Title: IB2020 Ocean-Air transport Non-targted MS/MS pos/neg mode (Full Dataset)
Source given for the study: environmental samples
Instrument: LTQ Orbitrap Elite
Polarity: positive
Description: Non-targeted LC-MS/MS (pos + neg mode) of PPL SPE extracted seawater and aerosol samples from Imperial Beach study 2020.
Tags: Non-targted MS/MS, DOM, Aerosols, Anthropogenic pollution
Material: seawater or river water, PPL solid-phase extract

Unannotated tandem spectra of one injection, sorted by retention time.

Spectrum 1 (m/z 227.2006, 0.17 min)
mz;Abundance
61.0034;1.5
64.0283;1.7
69.9837;1.6
91.0508;1.5
100.1115;8.7
181.0854;2.9
181.0997;1.6
191.1071;1.7
199.1106;3.2
207.2395;1.8
209.1639;8.7
212.0845;1.6
227.2004;100.0

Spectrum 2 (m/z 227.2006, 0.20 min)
mz;Abundance
56.9820;1.2
100.1115;7.0
135.8577;1.7
150.0224;2.4
185.0215;2.2
185.1315;1.9
199.0742;1.7
199.1098;2.7
209.0800;1.5
209.1317;2.0
209.1636;9.8
227.1991;100.0

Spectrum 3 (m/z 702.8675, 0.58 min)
mz;Abundance
80.9475;10.4
90.9761;9.3
158.9634;18.1
196.8642;5.5
198.8620;6.0
206.8936;17.2
208.8909;9.0
216.9220;26.2
218.9192;5.9
226.9510;100.0
254.8236;12.6
256.8202;16.9
264.8515;12.2
266.8484;10.3

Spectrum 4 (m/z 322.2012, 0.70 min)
mz;Abundance
53.0742;0.6
132.9969;0.7
162.1118;5.0
201.8003;0.9
206.9833;0.7
258.0746;0.8
276.1221;0.8
277.1147;0.7
290.1581;1.4
304.0821;1.5
304.1201;2.1
304.1737;2.2
305.1082;1.8
322.1977;100.0

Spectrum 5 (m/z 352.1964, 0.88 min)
mz;Abundance
85.0278;2.1
88.0750;2.3
97.0278;2.1
115.0385;2.8
118.0856;5.9
132.1015;3.1
142.0856;2.1
174.1117;25.0
188.1270;2.8
192.1224;2.8
216.0970;2.9
334.0969;5.0
334.1858;5.4
352.1980;100.0

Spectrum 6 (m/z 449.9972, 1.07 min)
mz;Abundance
59.0599;19.6
171.0763;2.9
188.0694;4.3
193.0548;3.6
194.0261;2.7
220.0421;3.6
221.0495;57.5
264.0318;7.7
265.0391;100.0
432.0897;3.9
432.1365;2.8
449.9967;21.7

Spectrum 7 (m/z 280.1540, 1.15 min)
mz;Abundance
192.0663;0.6
206.0818;0.6
218.0807;0.7
234.0765;1.2
234.1140;0.8
235.1067;0.6
236.0930;0.7
248.0934;0.7
252.0870;0.6
262.0673;1.3
262.1035;2.9
262.1459;0.8
263.1043;0.8
280.1552;100.0

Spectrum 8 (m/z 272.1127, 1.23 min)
mz;Abundance
172.0960;7.7
178.0856;15.4
180.1012;6.6
194.0806;6.7
198.1111;5.1
204.0647;5.4
206.0807;4.2
208.0962;17.1
222.0747;5.8
224.0911;5.9
226.1063;27.7
236.0908;18.2
254.1007;15.0
272.1095;100.0

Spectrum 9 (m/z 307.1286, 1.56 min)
mz;Abundance
219.1124;1.5
245.1285;1.6
247.1069;1.6
261.0899;2.5
261.1235;2.8
262.1074;1.6
263.1028;1.2
263.1384;1.9
279.0994;1.5
279.1318;1.7
289.0828;4.0
289.1182;21.0
290.1040;1.5
307.1296;100.0

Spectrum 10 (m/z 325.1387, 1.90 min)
mz;Abundance
262.1054;2.0
263.1369;2.8
265.1163;2.9
275.1011;3.3
279.0982;3.2
279.1340;5.0
281.0558;1.8
281.1465;1.8
289.1178;3.7
293.1117;6.0
307.0931;7.1
307.1292;36.0
308.1123;3.9
325.1402;100.0

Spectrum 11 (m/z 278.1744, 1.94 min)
mz;Abundance
126.0903;1.0
218.0811;0.7
232.0968;1.9
232.1152;0.6
234.1484;0.5
246.1125;0.6
250.1056;1.0
260.0546;0.7
260.0886;2.5
260.1104;1.7
260.1295;1.1
261.0895;0.6
261.1235;0.6
278.1746;100.0

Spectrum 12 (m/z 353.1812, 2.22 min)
mz;Abundance
289.1174;3.0
291.0985;1.9
291.1314;1.9
293.1132;3.1
307.1287;5.3
307.1750;2.0
317.1132;2.8
321.1083;2.2
325.1853;20.2
335.0864;4.8
335.1235;15.8
335.1642;5.3
336.1087;1.7
353.1779;100.0

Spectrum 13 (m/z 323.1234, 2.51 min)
mz;Abundance
184.0599;2.5
263.1034;4.4
277.1187;9.0
278.0998;3.4
281.1139;2.4
287.1031;2.6
291.0981;32.4
291.1333;5.6
295.1311;2.5
305.1136;22.0
305.1499;14.4
306.0977;5.4
306.1334;2.6
323.1242;100.0

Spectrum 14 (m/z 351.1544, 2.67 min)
mz;Abundance
291.0996;2.7
291.1320;3.2
301.1187;2.3
305.1130;4.4
305.1496;3.4
307.1658;2.4
315.1334;2.6
319.0930;2.3
319.1290;6.3
333.1079;8.1
333.1450;17.9
333.1837;2.4
334.1297;2.9
351.1562;100.0

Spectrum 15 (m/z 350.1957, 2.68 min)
mz;Abundance
286.1055;0.7
288.1924;0.6
290.1041;0.8
291.0971;0.6
304.1194;1.6
305.1490;0.6
314.1034;0.8
318.1398;0.6
322.1290;0.6
332.1144;3.6
332.1513;2.0
332.1822;2.2
333.1439;1.2
350.1956;100.0

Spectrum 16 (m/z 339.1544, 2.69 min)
mz;Abundance
265.1180;1.9
275.1030;1.6
279.0977;1.5
279.1339;2.1
293.1187;3.1
293.1458;2.8
303.0987;1.7
303.1347;3.4
307.0941;2.0
307.1299;7.4
321.1086;8.1
321.1454;21.0
322.1292;2.7
339.1562;100.0

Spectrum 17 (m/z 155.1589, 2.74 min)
mz;Abundance
91.0537;15.5
92.0599;26.7
121.0974;71.2
155.1584;100.0

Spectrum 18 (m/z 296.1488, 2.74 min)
mz;Abundance
149.0955;6.3
165.0904;11.4
191.1060;9.3
192.1012;3.8
208.1325;4.5
223.1319;4.6
232.1323;2.6
238.1065;11.0
250.1090;1.6
250.1429;27.2
254.1377;2.9
278.0993;3.8
278.1385;3.0
296.1460;100.0

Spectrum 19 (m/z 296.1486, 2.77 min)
mz;Abundance
149.0955;6.0
160.0752;1.7
165.0904;11.0
191.1059;8.3
192.1008;4.5
208.1325;4.3
223.1320;4.5
232.1320;2.3
238.1066;10.6
250.1429;26.3
254.1380;3.4
278.0995;2.7
278.1381;2.2
296.1457;100.0

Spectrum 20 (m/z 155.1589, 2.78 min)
mz;Abundance
91.0536;16.8
92.0598;26.7
93.0661;1.5
95.0488;1.7
109.0640;2.3
121.0974;70.7
137.0592;2.3
155.1583;100.0

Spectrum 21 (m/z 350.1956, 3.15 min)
mz;Abundance
122.0959;1.8
252.1948;2.5
290.0995;0.6
304.1185;1.1
304.1551;0.7
332.1132;1.9
332.1504;1.9
332.1861;4.2
333.1076;0.6
333.1453;1.1
350.1959;100.0

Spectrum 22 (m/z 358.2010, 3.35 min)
mz;Abundance
248.0919;0.7
266.1021;0.9
280.1182;0.9
295.1155;0.9
312.1277;0.8
322.1277;1.2
323.1094;1.2
326.1193;1.2
330.0963;0.7
330.1348;1.2
340.1344;2.0
340.1720;1.3
341.1188;1.3
358.2009;100.0

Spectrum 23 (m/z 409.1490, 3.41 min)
mz;Abundance
331.0902;7.6
331.1255;7.5
335.1236;8.3
349.1039;9.8
349.1389;13.2
359.1237;7.8
363.1545;13.2
373.1381;11.6
376.1175;11.8
377.1298;24.0
377.1715;7.4
391.1485;36.1
391.1891;12.6
409.1535;100.0

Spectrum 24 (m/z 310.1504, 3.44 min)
mz;Abundance
216.1219;9.0
232.0960;22.1
246.1113;15.1
250.1053;25.4
260.0906;11.5
264.1217;33.6
272.1845;12.9
274.1073;11.0
278.1018;29.9
292.0809;11.3
292.1163;100.0
292.1528;19.7
292.1896;9.7
310.1547;94.6

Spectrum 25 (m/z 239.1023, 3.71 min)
mz;Abundance
89.0591;7.0
133.0851;5.0
178.0856;10.2
179.0690;3.2
179.0802;4.1
193.0851;2.7
193.0975;2.6
207.0759;23.1
208.0597;9.5
211.0727;4.2
211.1099;7.4
221.0918;29.2
222.0753;11.9
239.1038;100.0

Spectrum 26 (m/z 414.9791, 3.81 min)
mz;Abundance
69.8891;54.3
81.9898;58.4
338.3070;53.4
369.1362;89.3
375.4546;59.0
383.1200;100.0

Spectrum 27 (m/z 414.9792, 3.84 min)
mz;Abundance
66.0865;26.8
76.8967;24.0
156.1100;24.2
159.9591;28.9
187.8338;40.4
275.7976;23.7
277.9453;29.0
351.9069;25.0
355.1294;40.6
369.1808;30.4
372.1577;30.1
389.0807;24.8
397.1341;69.5
397.1723;100.0

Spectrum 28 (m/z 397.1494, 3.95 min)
mz;Abundance
245.1154;29.9
305.1130;37.4
319.1243;36.2
323.1220;35.5
333.1362;35.4
337.1366;69.5
347.1253;52.2
351.1587;67.5
361.1330;39.4
361.1746;35.2
365.1344;100.0
379.1529;94.5
379.1863;41.9
379.2274;29.7

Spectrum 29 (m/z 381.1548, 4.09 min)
mz;Abundance
169.0609;4.9
303.1313;4.7
307.1290;8.2
316.1186;7.3
321.1439;10.0
331.1289;5.2
335.1563;6.0
349.1005;8.3
349.1399;27.6
349.1797;9.6
363.1572;16.3
363.1917;9.5
364.1384;5.0
381.1497;100.0

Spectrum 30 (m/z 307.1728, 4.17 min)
mz;Abundance
185.1358;100.0
186.1392;8.3
307.1722;80.1

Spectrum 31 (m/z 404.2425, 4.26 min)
mz;Abundance
164.1066;0.7
344.2209;0.7
358.1656;0.7
372.1439;1.0
386.0603;1.5
386.1192;0.6
386.1640;1.3
386.2320;1.3
387.1481;0.7
387.1905;0.9
404.2435;100.0

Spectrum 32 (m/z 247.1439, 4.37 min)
mz;Abundance
147.0550;2.2
174.0911;5.8
174.1272;3.5
187.1112;2.9
188.1067;2.3
200.0942;3.3
202.0880;2.6
202.1224;99.2
204.1378;3.4
212.1067;10.2
218.1047;4.7
229.1353;5.5
230.1172;48.3
247.1447;100.0

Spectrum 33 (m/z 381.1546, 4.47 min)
mz;Abundance
243.1004;21.3
275.1249;23.9
285.1104;19.0
299.1262;28.7
303.1237;26.8
307.1268;23.7
317.1391;28.8
321.1379;38.3
331.1295;24.8
335.1565;33.6
345.1302;28.6
349.0951;20.2
349.1379;100.0
363.1481;78.8

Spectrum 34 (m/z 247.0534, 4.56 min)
mz;Abundance
173.0954;0.7
187.0741;0.9
187.1108;1.0
201.0891;1.0
201.1263;1.1
205.0839;0.6
205.1210;0.7
219.0604;0.6
219.1010;0.5
219.1157;0.6
229.0852;0.5
229.1222;0.9
247.0527;100.0

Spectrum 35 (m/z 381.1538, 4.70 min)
mz;Abundance
243.1007;4.9
275.1249;5.5
285.1110;5.9
289.1022;4.7
299.1271;6.4
303.1194;8.5
317.1380;8.5
321.1374;8.6
331.1190;5.1
335.1507;8.7
345.1336;6.5
349.1335;11.7
363.1457;15.5
381.1486;100.0

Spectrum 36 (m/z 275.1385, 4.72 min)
mz;Abundance
93.0694;1.4
108.0804;2.9
136.0752;25.3
152.0701;12.3
187.1113;1.8
201.0899;1.7
201.1267;1.7
215.1048;2.9
229.1201;3.1
230.1171;1.7
247.1455;6.3
257.1272;3.2
258.1116;5.4
275.1396;100.0

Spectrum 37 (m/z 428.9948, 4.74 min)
mz;Abundance
136.8610;12.5
141.0474;47.5
185.0371;18.8
201.0872;10.1
244.0956;47.7
351.1546;24.7
369.1366;10.2
383.1555;12.6
384.1353;100.0
385.1333;15.5
392.2428;12.9
401.1641;16.9
410.1092;15.5
411.1828;17.4

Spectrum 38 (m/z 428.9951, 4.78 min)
mz;Abundance
128.1112;45.7
199.0423;45.5
309.1161;43.0
309.1495;45.4
344.9750;40.0
369.1418;100.0
383.1535;61.4
383.1889;59.7
385.3522;42.2
397.1346;61.2
397.1754;57.1
401.1633;47.3
411.1484;84.7
411.1832;80.6

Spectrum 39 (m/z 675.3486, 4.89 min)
mz;Abundance
75.0374;4.6
75.0418;0.9
176.1063;23.9
177.1101;3.0
206.1167;2.9
216.1016;0.7
234.1111;3.0
293.1473;0.8
601.3460;24.3
602.3492;10.5
675.3458;100.0

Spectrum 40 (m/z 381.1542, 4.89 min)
mz;Abundance
229.1210;45.5
257.1157;55.4
261.1097;46.8
271.1318;47.8
275.1266;66.6
283.2378;45.7
285.1101;45.4
303.1241;67.0
317.1397;71.2
321.1411;61.9
335.1526;69.5
345.1321;46.1
349.1359;99.0
363.1435;100.0

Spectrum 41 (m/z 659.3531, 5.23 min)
mz;Abundance
65.0392;1.0
176.1063;23.9
177.1101;3.1
206.1166;3.8
207.1212;0.6
234.1115;3.6
235.1147;0.8
585.3506;21.2
586.3540;10.8
587.3574;1.0
659.3510;100.0

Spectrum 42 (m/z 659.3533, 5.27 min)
mz;Abundance
89.0679;1.6
100.8603;1.5
102.1135;2.0
116.1114;1.5
176.1062;20.5
177.1151;2.4
206.1169;2.6
234.1118;3.3
298.1433;1.6
354.1606;1.5
358.0331;1.6
420.7242;1.5
585.3509;20.3
659.3519;100.0

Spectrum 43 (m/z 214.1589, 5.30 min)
mz;Abundance
213.0698;1.0
214.0754;1.7
214.1201;0.7
214.1584;100.0
214.1842;1.0
214.1949;0.9

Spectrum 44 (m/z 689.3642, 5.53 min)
mz;Abundance
156.1012;3.3
176.1065;38.0
203.1069;4.4
206.1154;5.8
234.1111;5.6
269.0107;3.4
285.1187;5.2
315.1182;3.5
327.7434;3.5
337.0360;3.4
435.0563;3.6
453.0894;3.5
601.3448;38.3
689.3637;100.0

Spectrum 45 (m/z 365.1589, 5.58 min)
mz;Abundance
245.1159;8.2
259.1313;9.7
273.1095;7.8
287.1258;10.7
291.1211;6.1
301.1416;11.6
305.1377;12.0
319.1533;14.6
329.1372;8.3
329.1732;7.0
333.1331;8.3
347.1468;16.1
347.1833;9.3
365.1553;100.0

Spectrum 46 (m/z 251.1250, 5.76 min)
mz;Abundance
191.1065;2.7
195.0797;1.6
195.1157;2.4
205.1219;2.0
209.0801;1.8
209.0961;1.9
209.1323;1.8
223.0746;1.7
223.1113;6.8
223.1485;2.7
233.0960;1.4
233.1122;2.3
236.1187;1.9
251.1224;100.0

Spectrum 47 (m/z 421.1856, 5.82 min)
mz;Abundance
297.1479;7.2
325.1435;7.4
343.1536;9.2
346.8526;9.8
357.1678;9.7
361.1648;8.0
375.1805;8.6
377.1545;6.7
385.1624;8.6
388.8642;13.1
389.1144;6.5
389.1610;6.9
403.1734;12.4
421.1886;100.0

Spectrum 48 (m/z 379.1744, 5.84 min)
mz;Abundance
241.1219;7.1
255.1366;9.3
259.1312;8.0
273.1483;9.7
283.1311;7.8
287.1260;8.5
301.1414;16.9
315.1573;14.2
319.1527;11.7
333.1682;14.7
343.1519;11.2
347.1103;9.9
361.1628;16.1
379.1690;100.0

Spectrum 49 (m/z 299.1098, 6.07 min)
mz;Abundance
211.0572;6.3
211.1113;2.1
225.0735;2.8
225.1278;2.8
239.1072;4.0
239.1428;4.0
253.1216;3.8
253.1581;3.4
271.0762;4.6
271.1300;2.8
271.1666;2.1
281.1132;2.6
281.1539;4.2
299.1065;100.0

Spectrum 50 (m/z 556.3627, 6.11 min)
mz;Abundance
79.9958;1.8
110.0968;2.5
148.1120;10.8
150.1279;5.5
215.1073;1.8
243.1386;1.7
279.0384;1.6
377.4311;1.8
401.1609;1.8
416.1135;1.8
502.3153;1.6
506.2691;1.7
538.2207;4.2
556.3636;100.0

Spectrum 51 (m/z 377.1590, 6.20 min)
mz;Abundance
257.1156;4.9
271.1309;6.4
285.1499;5.3
299.1271;7.0
299.1628;6.1
313.1426;6.0
317.1383;9.1
317.1750;5.0
331.1538;6.9
341.1728;7.3
345.1331;6.3
359.1487;9.1
359.1821;9.7
377.1554;100.0

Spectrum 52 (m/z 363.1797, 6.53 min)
mz;Abundance
215.1053;28.1
243.1371;31.9
257.1527;32.9
271.1326;26.9
271.1681;31.8
285.1473;47.5
299.1635;44.0
303.1229;34.9
303.1581;53.0
317.1736;63.6
327.1581;40.6
331.1540;39.8
345.1329;29.7
345.1689;100.0

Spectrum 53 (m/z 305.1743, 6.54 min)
mz;Abundance
151.0744;14.1
203.1058;8.9
217.1210;7.5
227.1067;8.8
227.1416;8.3
231.0999;13.7
245.1142;16.6
245.1517;22.1
247.1311;12.1
259.1305;11.9
259.1681;19.1
287.1287;12.1
287.1637;47.1
305.1775;100.0

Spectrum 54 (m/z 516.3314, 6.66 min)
mz;Abundance
133.1006;1.0
135.0794;1.0
161.0957;1.7
195.1012;1.4
199.1100;1.4
266.1742;19.9
284.0626;1.4
375.1874;1.5
416.2771;3.7
480.3062;1.2
484.1987;1.6
498.2129;1.3
498.3189;43.2
516.3248;100.0

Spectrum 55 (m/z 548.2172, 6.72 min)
mz;Abundance
119.0842;4.2
122.0959;32.2
129.0268;3.0
135.0797;3.1
136.1110;4.7
141.0898;3.1
164.1055;6.2
165.0527;2.8
182.1167;100.0
210.1479;29.2
213.1270;4.7
378.1393;4.1
428.2032;2.9
504.2257;4.8

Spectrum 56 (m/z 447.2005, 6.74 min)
mz;Abundance
151.0742;4.6
163.0742;4.4
323.1619;4.4
327.1213;4.8
341.1716;5.3
351.1548;5.0
359.1519;5.9
369.1691;7.4
383.1863;6.3
387.1388;6.1
403.1652;7.8
415.1743;7.5
429.1855;11.6
447.2068;100.0

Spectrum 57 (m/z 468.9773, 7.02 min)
mz;Abundance
156.1012;0.5
169.0126;5.6
174.0669;11.9
175.0746;4.7
186.0153;1.7
193.1580;0.6
300.9713;1.0
324.0615;0.7
326.9503;1.1
342.0725;1.3
468.9761;100.0

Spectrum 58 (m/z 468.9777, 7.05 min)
mz;Abundance
169.0127;5.7
174.0671;11.4
175.0749;4.7
186.0157;1.8
219.1374;0.5
300.9711;0.9
324.0620;0.6
326.9500;1.2
342.0721;1.3
468.9766;100.0

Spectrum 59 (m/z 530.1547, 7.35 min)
mz;Abundance
214.1583;100.0
215.1616;13.3
341.0020;69.7
342.0055;8.3
530.1524;35.9

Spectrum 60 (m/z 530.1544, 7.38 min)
mz;Abundance
58.9060;2.1
214.1582;100.0
341.0020;70.1
530.1524;42.8

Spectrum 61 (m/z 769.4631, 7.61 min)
mz;Abundance
104.1061;2.0
145.9955;1.3
147.9147;1.3
182.8467;1.3
521.1974;1.5
581.1235;1.3
673.4082;2.2
691.4285;12.0
692.4284;5.1
709.4379;46.0
710.4417;20.8
751.4339;4.5
752.4365;2.3
769.4597;100.0

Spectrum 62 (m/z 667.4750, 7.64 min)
mz;Abundance
97.0515;0.6
209.0778;1.6
463.3730;4.3
464.3766;3.7
553.3990;1.1
554.4047;1.1
631.4498;0.6
649.4620;5.6
650.4658;4.2
651.4591;1.2
667.4720;100.0

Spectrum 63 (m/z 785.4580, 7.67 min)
mz;Abundance
70.9325;1.7
152.0168;2.0
282.2404;1.7
372.3743;1.7
542.6890;1.9
689.4047;3.1
690.4021;4.8
707.4216;10.2
708.4178;11.0
725.4344;28.2
726.4368;25.2
767.4371;8.1
768.4407;7.9
785.4540;100.0

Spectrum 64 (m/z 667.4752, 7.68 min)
mz;Abundance
63.9741;4.7
118.8622;4.6
148.9393;4.7
163.0741;5.4
179.1043;4.8
191.0696;5.3
214.0650;5.0
292.2763;5.0
327.3817;4.8
375.6873;5.1
463.3748;6.3
492.7726;5.1
584.1579;4.9
667.4742;100.0

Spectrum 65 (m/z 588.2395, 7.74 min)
mz;Abundance
236.1486;2.5
442.3150;11.7
460.3256;100.0
461.3289;15.7
588.2339;3.8

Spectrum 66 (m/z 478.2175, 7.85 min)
mz;Abundance
112.1115;100.0
238.2158;8.6
332.2935;4.5
350.3040;48.8
478.2151;13.5

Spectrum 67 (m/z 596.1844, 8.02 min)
mz;Abundance
62.0599;9.9
133.1009;4.0
155.0100;11.5
184.0726;13.0
187.1095;3.7
217.1945;15.0
232.2953;3.7
235.2040;19.8
271.2256;11.3
278.2472;7.4
309.2409;100.0
327.2514;32.0
374.1444;8.4
455.1607;5.2

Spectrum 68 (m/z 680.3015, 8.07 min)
mz;Abundance
156.1013;26.0
208.1700;10.0
282.2053;62.9
310.2014;22.3
322.2361;27.3
438.1117;49.8
442.3300;8.3
460.3407;19.3
478.3525;12.9
516.3664;53.5
534.3765;100.0
552.3873;70.9
662.2852;10.3
680.2961;26.3

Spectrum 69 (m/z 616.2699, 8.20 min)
mz;Abundance
236.1483;12.1
470.3456;26.1
488.3561;100.0
616.2647;3.7

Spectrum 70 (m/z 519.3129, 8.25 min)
mz;Abundance
81.0694;1.5
107.0848;1.8
123.0794;1.4
133.1000;1.6
135.0793;1.6
135.1160;1.2
145.0996;1.3
159.0792;1.2
173.0946;1.2
177.0902;1.3
233.1152;1.3
483.1833;1.7
483.2321;2.3
519.3127;100.0

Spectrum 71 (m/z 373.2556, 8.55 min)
mz;Abundance
161.0958;1.4
253.1222;1.5
295.1681;1.8
299.1635;1.4
309.1841;1.3
313.1440;1.8
313.1798;3.4
327.1954;2.3
337.1777;1.3
341.1361;1.8
341.1740;2.6
355.1891;3.3
355.2260;2.1
373.2549;100.0

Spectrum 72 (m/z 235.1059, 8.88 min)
mz;Abundance
111.0532;20.7
151.0386;53.3
152.0419;2.8
235.1056;100.0

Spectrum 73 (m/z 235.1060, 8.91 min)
mz;Abundance
111.0533;17.3
151.0387;45.8
152.0420;1.7
235.1057;100.0

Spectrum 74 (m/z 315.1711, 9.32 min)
mz;Abundance
114.9606;2.8
153.1015;3.1
154.1078;32.3
170.0849;62.7
181.0859;2.0
186.1642;3.3
283.1124;2.5
315.1693;100.0

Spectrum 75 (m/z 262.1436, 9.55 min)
mz;Abundance
241.0625;0.9
242.0715;3.0
244.1334;0.8
247.1103;1.6
262.1435;100.0

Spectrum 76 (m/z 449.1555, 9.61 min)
mz;Abundance
95.0854;3.7
109.1007;3.6
155.0093;6.5
313.2735;6.0
383.0961;4.2
385.1150;3.5
403.1217;16.2
408.1256;14.8
413.1914;3.4
421.1325;80.2
426.1379;100.0
431.9928;3.5
444.1488;75.6
449.1582;12.4

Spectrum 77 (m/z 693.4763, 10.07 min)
mz;Abundance
77.0521;4.7
110.9303;1.7
147.1176;1.8
149.0958;1.8
184.0724;11.0
189.1270;1.8
345.6552;1.7
349.9200;1.9
467.2961;8.4
472.5446;1.8
530.6824;2.0
533.2448;1.9
582.8169;1.7
693.4741;100.0

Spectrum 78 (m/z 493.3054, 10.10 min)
mz;Abundance
95.0853;4.6
109.1009;3.9
111.0440;3.6
133.1017;4.2
147.0801;3.5
149.0961;3.5
169.1007;3.9
254.1155;6.4
255.1185;4.8
457.2543;11.9
457.3254;100.0
457.3674;7.0
480.0002;4.9
493.2980;66.8

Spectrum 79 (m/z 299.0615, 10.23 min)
mz;Abundance
83.0850;54.4
147.1156;47.4
161.0953;57.5
173.0954;48.0
187.1478;52.6
197.1322;56.1
225.1270;65.9
225.1633;66.4
253.1922;50.0
257.1890;47.7
275.0853;52.9
281.1530;85.6
281.1885;100.0
287.9988;61.7

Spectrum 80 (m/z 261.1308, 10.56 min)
mz;Abundance
243.2108;0.6
261.1298;100.0

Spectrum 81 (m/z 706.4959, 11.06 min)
mz;Abundance
55.0284;2.9
55.0311;2.5
85.0997;2.5
327.0775;10.6
328.0803;4.0
439.2025;8.6
453.2174;14.2
454.2201;9.8
495.2640;100.0
551.3263;94.8
579.3530;6.6
580.3617;8.0
607.3876;26.9
663.4497;3.3

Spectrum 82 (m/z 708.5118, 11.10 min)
mz;Abundance
55.0295;4.7
227.1997;2.9
439.2025;8.1
495.2641;100.0
496.2659;2.6
497.2712;3.1
551.3262;93.3
553.3317;4.2
607.3887;31.1
663.4495;4.4

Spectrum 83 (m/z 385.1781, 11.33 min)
mz;Abundance
383.9992;0.8
384.1326;2.3
384.3276;0.9
385.0083;1.0
385.1364;49.6
385.1804;100.0
385.2907;30.4

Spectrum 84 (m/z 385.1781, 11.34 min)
mz;Abundance
383.9980;0.7
384.1336;0.6
384.3239;0.9
385.1424;10.4
385.1779;100.0
385.2086;2.2
385.2522;1.2
385.2905;24.2
385.3252;0.6

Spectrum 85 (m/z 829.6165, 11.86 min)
mz;Abundance
52.9170;6.0
53.0784;5.9
82.0748;6.0
195.0997;7.0
209.1207;6.6
316.9135;6.6
321.2391;24.6
337.2726;10.8
376.1289;6.2
415.2890;5.9
531.3631;100.0
657.5044;26.3
746.5551;6.0
829.6147;60.2

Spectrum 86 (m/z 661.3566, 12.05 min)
mz;Abundance
89.0278;1.1
122.0558;1.1
163.1207;1.1
168.9019;1.2
196.0267;1.1
355.2777;2.0
405.2198;2.4
432.8337;1.1
476.2557;1.1
477.2143;1.2
489.3463;2.5
539.4057;1.1
541.3964;2.6
661.3542;100.0

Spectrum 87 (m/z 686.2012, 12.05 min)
mz;Abundance
91.0569;43.4
167.0548;35.4
225.0420;31.7
239.0942;50.2
240.0950;15.9
241.0912;18.6
299.0610;24.4
301.0586;13.9
355.0683;21.5
356.0698;14.6
357.0667;34.5
359.0272;89.6
360.0273;56.7
361.0251;100.0

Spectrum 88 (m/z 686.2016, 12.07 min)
mz;Abundance
91.0569;41.1
114.0729;13.0
167.0549;34.9
225.0420;29.0
239.0942;49.1
241.0909;18.3
299.0605;19.4
301.0577;13.8
355.0688;26.0
356.0695;15.1
357.0670;32.9
359.0271;85.7
360.0280;51.5
361.0251;100.0

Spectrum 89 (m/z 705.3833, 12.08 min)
mz;Abundance
143.8106;3.6
166.8375;3.7
240.1687;4.0
306.8804;4.1
327.0775;19.9
343.0555;3.9
399.3059;8.5
405.9377;4.0
435.2465;4.0
453.2161;31.4
479.3284;5.3
579.3558;13.6
594.6691;3.6
705.3816;100.0

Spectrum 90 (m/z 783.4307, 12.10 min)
mz;Abundance
87.0467;2.2
270.9848;10.0
273.1789;9.2
288.9946;2.3
329.0262;4.7
555.2184;100.0
556.2217;10.5
783.4261;50.5

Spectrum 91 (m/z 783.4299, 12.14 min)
mz;Abundance
87.0464;2.2
270.9849;9.5
273.1792;8.9
288.9955;2.5
329.0263;5.6
555.2190;100.0
556.2228;17.8
783.4266;46.1
